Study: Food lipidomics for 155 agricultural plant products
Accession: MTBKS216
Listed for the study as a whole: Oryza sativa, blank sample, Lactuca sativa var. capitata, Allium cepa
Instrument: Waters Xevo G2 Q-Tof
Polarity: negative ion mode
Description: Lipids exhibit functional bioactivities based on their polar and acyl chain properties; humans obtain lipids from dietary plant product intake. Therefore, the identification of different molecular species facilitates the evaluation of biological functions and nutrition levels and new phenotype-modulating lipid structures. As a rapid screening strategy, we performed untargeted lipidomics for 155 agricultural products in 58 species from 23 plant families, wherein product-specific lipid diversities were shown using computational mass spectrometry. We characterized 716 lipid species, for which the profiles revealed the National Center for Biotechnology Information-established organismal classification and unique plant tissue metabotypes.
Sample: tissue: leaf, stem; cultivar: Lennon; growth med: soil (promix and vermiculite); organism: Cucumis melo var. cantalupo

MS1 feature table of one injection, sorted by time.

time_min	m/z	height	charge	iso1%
9.47	197.8113	6.4e2	-	-
9.47	951.5264	2.3e2	-	-
9.47	257.8202	3.2e2	-	-
9.47	694.4646	3.0e2	-	-
9.47	144.8816	5.2e2	-	-
9.47	134.0379	2.3e2	-	-
9.48	226.9004	2.7e2	-	-
9.49	221.8421	3.6e2	-	-
9.49	322.7122	3.1e2	-	-
9.49	696.4702	2.2e2	-	-
9.49	123.0198	2.3e2	-	-
9.49	693.4528	4.7e2	-	-
9.49	754.4394	3.0e2	-	-
9.50	320.7170	5.6e2	-	-
9.50	139.0091	1.9e2	-	-
9.50	146.9643	2.7e2	-	-
9.51	197.8072	5.9e2	-	-
9.51	672.4745	2.8e2	-	-
9.51	243.8984	2.3e2	-	-
9.51	123.0557	3.8e2	-	-
9.52	732.4519	2.7e2	-	-
9.52	322.7176	2.9e2	-	-
9.52	694.4453	2.6e2	-	-
9.52	819.5467	2.3e2	-	-
9.53	123.0585	2.5e2	-	-
9.53	939.5367	3.8e2	-	-
9.54	160.8441	2.6e2	-	-
9.54	138.0209	1.9e2	-	-
9.54	952.5228	2.6e2	-	-
9.54	146.9656	5.4e2	-	-
9.54	756.4647	2.5e2	-	-
9.54	137.0077	1.9e2	-	-
9.55	938.5409	5.3e2	-	-
9.55	320.7231	2.1e2	-	-
9.56	136.0501	2.7e2	-	-
9.56	697.4723	2.0e2	-	-
9.56	162.8912	1.9e2	-	-
9.57	693.4522	7.0e2	-	-
9.57	299.2052	4.1e2	-	-
9.57	221.8427	3.6e2	-	-
9.57	732.4430	2.3e2	-	-
9.58	123.0543	2.5e2	-	-
9.58	106.0406	2.1e2	-	-
9.58	734.4695	2.4e2	-	-
9.58	300.2068	2.2e2	-	-
9.59	671.4720	6.1e2	-	-
9.59	953.5127	2.8e2	-	-
9.59	255.8252	1.9e2	-	-
9.59	322.7180	3.8e2	-	-
9.59	733.4618	2.5e2	-	-
9.59	161.8898	2.2e2	-	-
9.59	107.0243	2.0e2	-	-
9.59	694.4569	1.9e2	-	-
9.60	121.0367	3.9e2	-	-
9.60	754.4360	2.5e2	-	-
9.60	157.0458	3.5e2	-	-
9.60	101.9312	1.9e2	-	-
9.61	299.2010	5.5e2	-	-
9.61	671.4648	7.2e2	-	-
9.62	123.0571	3.2e2	-	-
9.62	697.4921	2.5e2	-	-
9.62	693.4476	6.2e2	-	-
9.62	144.8809	4.0e2	-	-
9.62	180.8582	2.7e2	-	-
9.62	134.0340	3.9e2	-	-
9.62	148.0504	3.1e2	-	-
9.63	142.8825	3.2e2	-	-
9.63	199.8060	3.7e2	-	-
9.63	673.4507	2.3e2	-	-
9.64	756.4619	1.9e2	-	-
9.65	299.2000	6.3e2	-	-
9.65	146.9667	4.7e2	-	-
9.65	106.0422	2.3e2	-	-
9.65	136.0522	3.5e2	-	-
9.66	937.5371	5.2e2	-	-
9.66	732.4567	4.7e2	-	-
9.66	951.5310	3.0e2	-	-
9.66	952.5272	3.0e2	-	-
9.66	754.4345	2.5e2	-	-
9.66	134.0371	2.1e2	-	-
9.66	101.9352	2.0e2	-	-
9.67	130.0406	2.8e2	-	-
9.67	144.8774	3.3e2	-	-
9.68	123.0520	2.3e2	-	-
9.68	322.7151	3.3e2	-	-
9.69	693.4553	5.9e2	-	-
9.70	123.0584	3.1e2	-	-
9.70	187.9469	2.5e2	-	-
9.71	693.4436	4.3e2	-	-
9.71	324.7144	2.6e2	-	-
9.71	107.0260	2.4e2	-	-
9.72	106.0400	2.8e2	-	-
9.72	148.0512	2.1e2	-	-
9.73	146.9639	4.2e2	-	-
9.73	300.2033	3.7e2	-	-
9.73	142.8837	2.3e2	-	-
9.74	299.2000	6.8e2	-	-
9.75	694.4522	2.9e2	-	-
9.75	255.8214	2.4e2	-	-
9.76	243.9048	1.9e2	-	-
